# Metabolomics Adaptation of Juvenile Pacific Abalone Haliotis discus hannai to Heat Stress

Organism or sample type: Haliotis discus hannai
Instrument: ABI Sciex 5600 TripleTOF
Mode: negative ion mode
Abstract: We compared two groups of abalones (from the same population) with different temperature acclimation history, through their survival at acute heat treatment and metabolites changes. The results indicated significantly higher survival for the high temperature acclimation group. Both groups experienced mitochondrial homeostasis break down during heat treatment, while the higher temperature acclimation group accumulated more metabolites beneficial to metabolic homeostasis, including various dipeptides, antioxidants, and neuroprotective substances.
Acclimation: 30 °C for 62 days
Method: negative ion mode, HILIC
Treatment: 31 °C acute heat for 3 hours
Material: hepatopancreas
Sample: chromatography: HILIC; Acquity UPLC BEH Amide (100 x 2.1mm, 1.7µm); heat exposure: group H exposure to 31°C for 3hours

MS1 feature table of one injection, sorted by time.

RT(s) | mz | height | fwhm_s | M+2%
34 | 398.262 | 2.1e3 | 5 | -
35 | 199.180 | 1.1e4 | 4 | -
35 | 188.048 | 8.4e3 | 4 | -
35 | 289.071 | 6.5e3 | 4 | -
35 | 269.225 | 6.0e3 | 4 | -
35 | 118.923 | 4.1e3 | 6 | -
35 | 551.259 | 1.9e3 | 4 | -
35 | 379.085 | 1.9e3 | 8 | -
35 | 679.478 | 1.8e3 | 4 | -
36 | 355.176 | 1.5e4 | 4 | -
36 | 244.078 | 1.4e4 | 4 | -
36 | 474.244 | 1.0e4 | 3 | -
36 | 590.478 | 8.4e3 | 3 | -
36 | 195.112 | 7.6e3 | 4 | -
36 | 579.256 | 7.6e3 | 7 | -
36 | 288.087 | 4.9e3 | 4 | -
36 | 347.204 | 3.4e3 | 5 | -
36 | 131.056 | 3.1e3 | 3 | -
36 | 577.238 | 2.8e3 | 5 | -
36 | 578.271 | 2.6e3 | 6 | -
36 | 115.081 | 2.3e3 | 6 | -
36 | 595.246 | 1.4e3 | 6 | -
36 | 597.265 | 1.6e4 | 4 | -
36 | 137.031 | 1.6e4 | 3 | -
36 | 564.263 | 1.4e4 | 7 | -
36 | 601.255 | 8.5e3 | 3 | -
36 | 402.287 | 8.5e3 | 2 | -
36 | 319.244 | 8.1e3 | 4 | -
36 | 93.039 | 7.3e3 | 3 | -
36 | 429.262 | 7.0e3 | 2 | -
36 | 453.308 | 6.6e3 | 4 | -
36 | 489.110 | 5.7e3 | 4 | -
36 | 623.283 | 4.8e3 | 4 | -
36 | 340.176 | 4.7e3 | 4 | -
36 | 561.242 | 3.8e3 | 9 | -
36 | 295.126 | 2.7e3 | 4 | -
36 | 621.269 | 2.3e3 | 6 | -
36 | 135.051 | 2.3e3 | 7 | -
36 | 138.976 | 1.8e3 | 7 | -
36 | 605.271 | 1.5e3 | 7 | -
37 | 486.112 | 1.1e4 | 4 | -
37 | 201.044 | 1.1e4 | 4 | -
37 | 374.256 | 8.3e3 | 3 | -
37 | 373.221 | 8.1e3 | 3 | -
37 | 277.022 | 7.9e3 | 4 | -
37 | 373.064 | 7.8e3 | 4 | -
37 | 204.990 | 6.2e3 | 3 | -
37 | 225.019 | 6.2e3 | 6 | -
37 | 603.254 | 5.8e3 | 3 | -
37 | 235.146 | 4.6e3 | 4 | -
37 | 345.225 | 4.1e3 | 9 | -
37 | 727.437 | 3.6e3 | 3 | -
37 | 375.058 | 2.7e3 | 10 | -
37 | 447.087 | 2.4e3 | 7 | -
37 | 307.029 | 2.1e3 | 6 | -
37 | 375.203 | 2.0e3 | 4 | -
37 | 119.616 | 1.8e3 | 4 | -
38 | 517.141 | 4.7e3 | 11 | -
38 | 341.159 | 4.4e3 | 4 | -
38 | 190.062 | 4.0e3 | 4 | -
38 | 153.099 | 2.6e3 | 5 | -
38 | 328.140 | 2.2e3 | 4 | -
38 | 89.969 | 2.0e3 | 9 | -
38 | 140.016 | 1.2e4 | 2 | -
38 | 575.354 | 1.0e4 | 4 | -
38 | 508.227 | 7.9e3 | 3 | -
38 | 140.975 | 2.8e3 | 3 | -
39 | 182.054 | 1.4e4 | 3 | -
39 | 432.153 | 1.1e4 | 4 | -
39 | 503.128 | 4.5e3 | 7 | -
40 | 222.055 | 1.2e4 | 3 | -
40 | 268.043 | 9.6e3 | 3 | -
40 | 742.512 | 8.9e3 | 3 | -
40 | 548.263 | 7.8e3 | 9 | -
40 | 279.079 | 6.3e3 | 3 | -
40 | 744.525 | 4.7e3 | 3 | -
40 | 348.054 | 1.7e4 | 3 | -
40 | 422.222 | 1.1e4 | 6 | -
40 | 474.104 | 1.1e4 | 5 | -
40 | 428.268 | 9.1e3 | 3 | -
40 | 453.057 | 8.7e3 | 3 | -
40 | 298.125 | 8.0e3 | 6 | -
41 | 246.093 | 1.6e4 | 3 | -
41 | 490.106 | 1.6e4 | 3 | -
41 | 426.251 | 1.6e4 | 4 | -
41 | 362.070 | 1.5e4 | 3 | -
41 | 310.092 | 1.4e4 | 3 | -
41 | 753.535 | 1.2e4 | 2 | -
41 | 430.176 | 1.2e4 | 3 | -
41 | 376.085 | 8.5e3 | 4 | -
41 | 475.110 | 7.4e3 | 2 | -
41 | 751.517 | 5.4e3 | 3 | -
41 | 513.314 | 2.5e3 | 7 | -
42 | 460.092 | 1.5e4 | 5 | -
42 | 398.074 | 1.4e4 | 3 | -
42 | 120.985 | 1.3e4 | 5 | -
42 | 595.296 | 1.3e4 | 5 | -
42 | 285.015 | 1.1e4 | 8 | -
42 | 402.101 | 9.4e3 | 3 | -
42 | 354.158 | 6.0e3 | 5 | -
